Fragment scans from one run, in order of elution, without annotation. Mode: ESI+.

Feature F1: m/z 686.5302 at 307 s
Peak m/z: 675.540 686.526 184.073 638.455 514.455 492.479 638.499 657.000 474.466 675.583 330.029 220.179 514.491 657.035 638.414 146.983
norm. int.: 100 80 52 43 24 10 7 5 4 4 3 3 3 2 2 2

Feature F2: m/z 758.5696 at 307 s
Peak m/z: 758.565 698.526 184.073 639.457 515.462 638.457 697.530 699.464 514.450 697.501 460.279 514.468
norm. int.: 100 74 14 14 6 4 4 3 2 2 2 2

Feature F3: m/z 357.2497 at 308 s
Peak m/z: 357.251 162.948 348.248 180.956 236.245 240.029 222.017 118.920 136.930 79.054 252.173 250.189 198.969
norm. int.: 100 24 16 10 9 6 6 5 5 2 2 1 1

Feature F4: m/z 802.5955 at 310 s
Peak m/z: 802.588 784.586 184.072
norm. int.: 100 60 16

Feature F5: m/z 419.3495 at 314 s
Peak m/z: 419.352 149.023 153.054 275.162 181.090 358.737 71.087 85.104 127.150 359.232
norm. int.: 100 28 27 9 5 2 2 1 1 1

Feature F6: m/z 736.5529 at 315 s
Peak m/z: 678.504 184.074 736.556 683.565 458.418 719.522 595.470 677.474 701.556
norm. int.: 100 30 12 5 5 5 4 3 3

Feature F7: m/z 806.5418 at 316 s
Peak m/z: 184.072 661.471 650.433 724.550 621.546 222.089 621.432 537.342 606.419 748.552 478.320 550.351 621.531 689.473 341.111 649.441 661.498 621.572 720.532 666.429 354.155 564.352 537.364 508.310 396.192 724.529 310.178 643.407
norm. int.: 100 55 42 26 25 20 18 16 15 10 10 9 9 7 6 6 5 5 5 4 4 4 4 4 4 3 3 3

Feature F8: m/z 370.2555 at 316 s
Peak m/z: 370.257 361.252 162.947 262.252 180.957 118.920 222.019 240.031 239.148 136.928 86.095 355.252 104.109 361.278 353.164 119.085 340.724 262.287 105.074 86.106
norm. int.: 100 33 31 18 12 8 6 5 4 3 3 3 2 2 2 1 1 1 1 1

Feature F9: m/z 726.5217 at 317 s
Peak m/z: 184.073 667.482 540.474 543.478 664.465 666.456 542.478 666.484 541.489 723.548 685.230 667.447 665.499 664.496 185.079 131.006 146.978
norm. int.: 100 98 82 61 38 21 21 20 15 14 14 13 13 10 7 6 3

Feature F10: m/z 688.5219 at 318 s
Peak m/z: 184.073 670.532 632.331 219.172 163.112 185.070 508.479 236.237
norm. int.: 100 79 53 52 30 26 16 7

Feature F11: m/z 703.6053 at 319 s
Peak m/z: 184.073 185.076 186.077 685.554 125.000 701.305
norm. int.: 100 32 15 5 2 2

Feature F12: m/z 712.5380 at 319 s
Peak m/z: 712.539 701.559 664.468 184.074 540.490 500.485 653.477 529.487 683.012 682.466 518.491 615.499 86.095
norm. int.: 100 76 53 41 20 17 11 7 6 4 4 4 2

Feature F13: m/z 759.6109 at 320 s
Peak m/z: 701.558 184.073
norm. int.: 100 34

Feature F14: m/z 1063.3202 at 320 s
Peak m/z: 1063.321 701.560 723.532 702.567 724.563 184.074 713.047 724.533 723.566 540.465 665.484 664.473 702.533 664.434
norm. int.: 100 32 29 23 18 12 10 7 6 6 4 4 3 1

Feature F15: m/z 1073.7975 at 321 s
Peak m/z: 1073.802 723.533 664.452 664.485 683.528 707.557 184.076 823.508 725.563 723.023 564.333 540.472 817.555 632.334
norm. int.: 100 74 10 9 6 5 5 3 3 3 2 2 2 2

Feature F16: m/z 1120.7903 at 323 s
Peak m/z: 1120.797 721.038 720.536 500.440 723.537 1000.436 707.572 724.542 1103.621 1089.767 1058.449 776.541 754.528 1072.800 942.584 391.275 1060.490 691.500 863.517 776.500 742.503 500.477 1071.808 998.466 997.465 936.448
norm. int.: 100 67 56 18 8 5 4 4 3 3 3 3 2 2 2 2 2 2 2 2 2 2 1 1 1 1

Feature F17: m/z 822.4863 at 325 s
Peak m/z: 184.073 604.339 639.491 432.356 766.461 763.472 763.502 432.375 739.506 219.179 431.346 386.164 639.460 805.525 792.494 586.336 368.160 762.474 749.464 601.349 639.515 819.898 763.393 325.150 170.129 763.443
norm. int.: 100 28 24 21 21 15 12 12 11 11 11 11 10 10 9 9 9 7 7 6 6 6 6 5 4 4

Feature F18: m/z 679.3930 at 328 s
Peak m/z: 679.403 184.072 621.359 59.063 185.080
norm. int.: 100 42 17 13 11

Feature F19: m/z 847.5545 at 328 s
Peak m/z: 787.528 847.554 552.353 219.173 770.523 770.499 686.388 524.289 401.201 344.166 468.231 334.167 830.533 574.254 638.428 205.159 552.321 163.112 399.240 219.192 787.600
norm. int.: 100 100 26 16 15 12 9 8 6 6 6 5 5 4 3 3 3 2 2 2 2

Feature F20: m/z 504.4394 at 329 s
Peak m/z: 444.391 392.237 424.361 74.104 427.368 413.238 101.058 431.345 407.328 167.069
norm. int.: 100 53 49 41 37 36 18 12 12 8

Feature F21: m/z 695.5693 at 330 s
Peak m/z: 695.563 636.486 512.497 580.549 580.531 635.476 59.068
norm. int.: 100 31 20 14 14 4 1

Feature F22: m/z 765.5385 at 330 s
Peak m/z: 765.534 576.502 706.451 643.333 582.481 575.492 184.073 748.519 730.545 580.549 576.565 59.061
norm. int.: 100 64 15 12 11 11 8 5 2 1 1 1

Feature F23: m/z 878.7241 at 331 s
Peak m/z: 601.519 431.350 861.544 432.359 878.729
norm. int.: 100 25 11 5 2

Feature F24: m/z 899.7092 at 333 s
Peak m/z: 453.334 899.714 453.392 429.372 430.381 187.037 711.531 436.349 435.394 452.404 839.513 882.586 839.547 411.359 557.545 509.417 165.088
norm. int.: 100 84 74 30 10 9 7 6 6 4 4 3 3 3 2 2 2

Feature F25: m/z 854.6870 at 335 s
Peak m/z: 391.283 429.373 149.023 279.156 854.682 447.363 167.034 810.489 261.149 184.072 408.308 113.133 794.484
norm. int.: 100 34 16 9 7 7 6 6 4 4 4 3 2

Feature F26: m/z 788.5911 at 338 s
Peak m/z: 730.536 788.594 184.074
norm. int.: 100 29 14

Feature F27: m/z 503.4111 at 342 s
Peak m/z: 503.418 431.345 443.351 225.109 137.058 219.103 189.097 207.106 72.056 151.031
norm. int.: 100 88 84 27 21 20 18 13 11 5

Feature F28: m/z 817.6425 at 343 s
Peak m/z: 730.534 759.560 184.073 219.172 758.559 217.158 470.222 576.268 688.380 632.339 779.525 756.539
norm. int.: 100 32 31 8 5 5 4 3 3 3 2 2

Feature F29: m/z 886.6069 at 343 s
Peak m/z: 886.604 103.088 580.534 868.618 102.128 361.276 219.170 184.080 219.192 387.282
norm. int.: 100 12 10 6 4 4 4 3 3 3

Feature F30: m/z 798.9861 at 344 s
Peak m/z: 391.285 184.072 149.022 573.485 756.545 167.036 626.520 113.129 483.374 595.451 133.087 279.162
norm. int.: 100 45 18 12 9 9 7 5 5 3 3 2

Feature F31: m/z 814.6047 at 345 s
Peak m/z: 756.552 814.603 184.073
norm. int.: 100 20 15

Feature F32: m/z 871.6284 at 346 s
Peak m/z: 88.113 756.559 756.536 184.080 184.070 703.565 784.579 703.609 88.078 88.895
norm. int.: 100 87 32 32 26 23 19 18 7 5

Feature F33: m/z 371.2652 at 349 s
Peak m/z: 371.260 162.946 362.258 264.263 180.959 268.257 264.270 86.097 118.920
norm. int.: 100 80 75 32 25 16 16 12 7

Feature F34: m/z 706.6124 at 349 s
Peak m/z: 184.074 185.077 186.078 187.082 688.576 125.000
norm. int.: 100 45 35 5 4 3

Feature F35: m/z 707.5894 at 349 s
Peak m/z: 707.584 184.073 186.077 185.077 187.080 689.576 705.302 125.001 86.096 704.570 188.080 705.581
norm. int.: 100 21 12 11 4 1 1 1 1 1 1 1

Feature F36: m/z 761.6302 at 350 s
Peak m/z: 703.571 184.074
norm. int.: 100 35

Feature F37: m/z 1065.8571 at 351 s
Peak m/z: 703.570 1065.851 725.553 184.074 666.498 666.470 542.487 704.560 782.558
norm. int.: 100 64 58 10 6 6 5 3 2

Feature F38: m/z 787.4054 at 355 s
Peak m/z: 782.568 184.073 783.569 756.549 757.562 185.077 599.498 186.079 766.529 744.551 756.584 745.557 774.558 767.532 502.339 602.310 311.202 780.552 768.547 746.465 124.998 602.333 255.140 776.562 784.556 776.594 768.580 546.246
norm. int.: 100 55 38 34 30 12 11 8 8 7 7 6 5 5 5 5 5 5 5 5 4 4 4 4 3 3 3 2

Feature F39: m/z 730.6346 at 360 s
Peak m/z: 184.074 185.076 712.579 124.999
norm. int.: 100 19 6 2

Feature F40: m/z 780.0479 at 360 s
Peak m/z: 184.073 720.457 596.477 595.459 502.339 146.980 758.559 719.457 492.337 384.282 753.572 751.574 185.079 730.613 574.470
norm. int.: 100 23 20 11 7 4 4 4 3 3 3 3 3 3 2

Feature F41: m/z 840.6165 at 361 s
Peak m/z: 782.569 184.074 627.534
norm. int.: 100 12 3

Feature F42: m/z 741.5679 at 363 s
Peak m/z: 600.504 184.073 599.503 732.551 733.556 185.076
norm. int.: 100 20 8 5 4 3

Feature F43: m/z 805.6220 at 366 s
Peak m/z: 805.620 184.073 746.484 782.568 622.484 745.474 804.040 415.198 732.558 784.561 600.518
norm. int.: 100 37 5 5 3 3 1 1 1 1 1

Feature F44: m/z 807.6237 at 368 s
Peak m/z: 184.074 185.076 804.975 125.000 86.098 497.342 496.339
norm. int.: 100 39 17 7 3 2 2

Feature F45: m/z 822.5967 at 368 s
Peak m/z: 822.596 764.557 184.073 807.571 805.611 430.373 787.605 523.354 820.580 185.075 478.319 432.373 815.550 763.452 431.381 819.935 806.564 509.379 763.478 624.508 497.335 639.498 802.201 617.496 550.326 527.332
norm. int.: 100 20 17 6 2 2 2 2 1 1 1 1 1 1 1 1 1 1 1 1 1 1 1 1 1 1

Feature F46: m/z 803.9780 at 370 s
Peak m/z: 782.570 783.574 184.074 784.581 185.077 758.566
norm. int.: 100 97 61 5 5 3

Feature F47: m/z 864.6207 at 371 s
Peak m/z: 806.569 540.536 628.544 184.074 526.319 804.550 526.346 522.536 679.565 608.305
norm. int.: 100 22 16 14 12 9 7 5 5 5

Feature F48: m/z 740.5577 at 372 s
Peak m/z: 740.554 184.072 599.500 738.201 681.487
norm. int.: 100 26 17 2 1

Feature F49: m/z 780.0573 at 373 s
Peak m/z: 759.569 758.566 184.073 760.571 185.076
norm. int.: 100 84 55 32 6

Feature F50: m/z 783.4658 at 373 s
Peak m/z: 184.073 185.076 125.000 781.052
norm. int.: 100 12 4 3

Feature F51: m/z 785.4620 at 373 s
Peak m/z: 184.073 185.076 186.077 125.000 86.096 783.040
norm. int.: 100 33 17 4 2 2

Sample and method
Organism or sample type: Homo sapiens
Material: plasma
Clinical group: metabolic syndrome
Time: visit 1
Study: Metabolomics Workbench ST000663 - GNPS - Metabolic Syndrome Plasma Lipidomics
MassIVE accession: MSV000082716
